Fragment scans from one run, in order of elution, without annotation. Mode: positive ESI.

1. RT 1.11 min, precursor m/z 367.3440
	253.0200=19
	253.9933=4
	263.0584=3
	265.0226=3
	279.0257=25
	280.0527=6
	281.0167=31
	282.0432=6
	293.0192=8
	303.0411=4
	307.0099=9
	308.0061=5
	309.0431=32
	310.0735=4
	320.0887=15
	321.0455=28
	322.0193=5
	322.9936=12
	331.0184=7
	349.0202=100
	349.9998=18
	351.0093=2

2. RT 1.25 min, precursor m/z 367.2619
	253.0047=21
	253.9976=3
	263.0736=4
	265.0886=2
	279.0390=24
	280.0269=4
	281.0173=34
	282.0270=7
	293.0285=7
	302.9755=3
	307.0029=14
	308.0291=4
	309.0402=24
	310.0366=4
	320.0186=11
	321.0377=21
	322.0433=3
	323.0182=11
	331.0213=6
	348.0829=2
	349.0204=100
	350.0135=21

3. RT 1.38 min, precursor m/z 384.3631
	294.0095=3
	303.0432=2
	320.0654=4
	321.0700=12
	322.0396=3
	331.0288=10
	332.0656=4
	337.0396=5
	338.0264=22
	338.9991=3
	348.0177=15
	349.0208=27
	350.0058=2
	364.9607=4
	366.0114=100
	367.0161=63
	368.0545=8
	369.1924=2

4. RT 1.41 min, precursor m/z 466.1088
	319.0496=22
	320.0239=100
	321.0241=15
	334.1932=10
	347.9557=36
	349.0097=14
	376.0311=18
	391.9153=29
	392.8963=11
	393.9208=15
	403.9135=34
	404.9260=14
	418.9398=58
	419.9482=62
	421.0302=16
	433.9709=13
	436.9475=23
	438.8572=16
	446.2455=15
	447.8837=58
	449.0027=28
	449.7753=10

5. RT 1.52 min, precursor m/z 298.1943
	153.0854=3
	180.0403=49
	181.0989=6
	182.0811=4
	280.0505=100
	281.0533=12

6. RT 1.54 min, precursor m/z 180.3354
	111.1464=27
	120.0987=38
	137.0204=7
	148.0606=71
	149.1062=42
	149.9572=9
	151.1132=9
	153.0783=97
	161.0220=25
	162.0147=11
	163.1304=100
	166.1103=4

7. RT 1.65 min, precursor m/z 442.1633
	334.0316=12
	360.0237=6
	361.9950=88
	363.0009=19
	363.9594=5
	378.0113=41
	379.0067=12
	379.9967=100
	380.9769=30
	381.9973=6
	387.9395=15
	388.9373=7
	395.0294=5
	395.9907=44
	396.9756=16
	405.9699=35
	406.9503=36
	412.9845=20
	414.0376=5
	423.9786=75
	424.9541=28
	425.9989=8

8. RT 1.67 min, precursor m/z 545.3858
	338.9511=5
	351.9630=6
	354.9641=6
	367.9279=3
	369.9773=3
	370.9777=12
	381.9494=8
	385.9162=3
	387.9710=5
	389.9094=4
	398.9446=21
	399.9319=8
	416.9701=100
	417.9752=30
	418.9004=7
	465.9500=3
	478.0631=13
	484.1492=3
	496.0407=4
	514.0416=8
	516.0188=9
	526.9019=4

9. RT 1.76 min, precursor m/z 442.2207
	334.0441=16
	343.9410=6
	349.9902=5
	350.9688=5
	360.0092=5
	361.9794=71
	362.9890=19
	363.9334=5
	377.9550=28
	379.0021=8
	379.9773=100
	381.0012=20
	387.9647=7
	395.9599=46
	396.9868=13
	405.9684=34
	406.9571=29
	407.9798=6
	412.9838=16
	423.9621=55
	424.9904=24
	426.0888=6

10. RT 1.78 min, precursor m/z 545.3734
	338.9581=10
	351.9530=7
	354.9654=13
	355.9536=4
	370.0004=4
	370.9781=13
	371.9622=4
	381.9484=13
	385.8939=4
	389.9144=5
	398.9637=25
	399.9573=12
	416.9420=100
	417.9917=43
	418.9779=10
	466.0303=6
	478.0157=10
	498.0481=8
	513.9994=8
	515.9442=5
	517.0209=4
	527.0430=7

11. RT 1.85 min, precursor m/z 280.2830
	120.0948=3
	123.0917=3
	148.0373=6
	153.0172=15
	154.0731=2
	168.0863=3
	180.0616=100
	181.0448=4
	182.0831=12
	183.0328=2
	248.0956=4
	249.0885=2
	252.0907=4

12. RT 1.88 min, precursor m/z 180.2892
	120.0564=71
	135.0505=7
	137.0798=5
	138.0220=20
	139.0214=16
	147.9879=53
	149.1465=10
	150.0785=31
	152.0193=20
	153.0079=100
	162.0532=28
	162.8295=10
	163.0551=59

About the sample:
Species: Fungi
Mass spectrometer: amaZon X
Preparation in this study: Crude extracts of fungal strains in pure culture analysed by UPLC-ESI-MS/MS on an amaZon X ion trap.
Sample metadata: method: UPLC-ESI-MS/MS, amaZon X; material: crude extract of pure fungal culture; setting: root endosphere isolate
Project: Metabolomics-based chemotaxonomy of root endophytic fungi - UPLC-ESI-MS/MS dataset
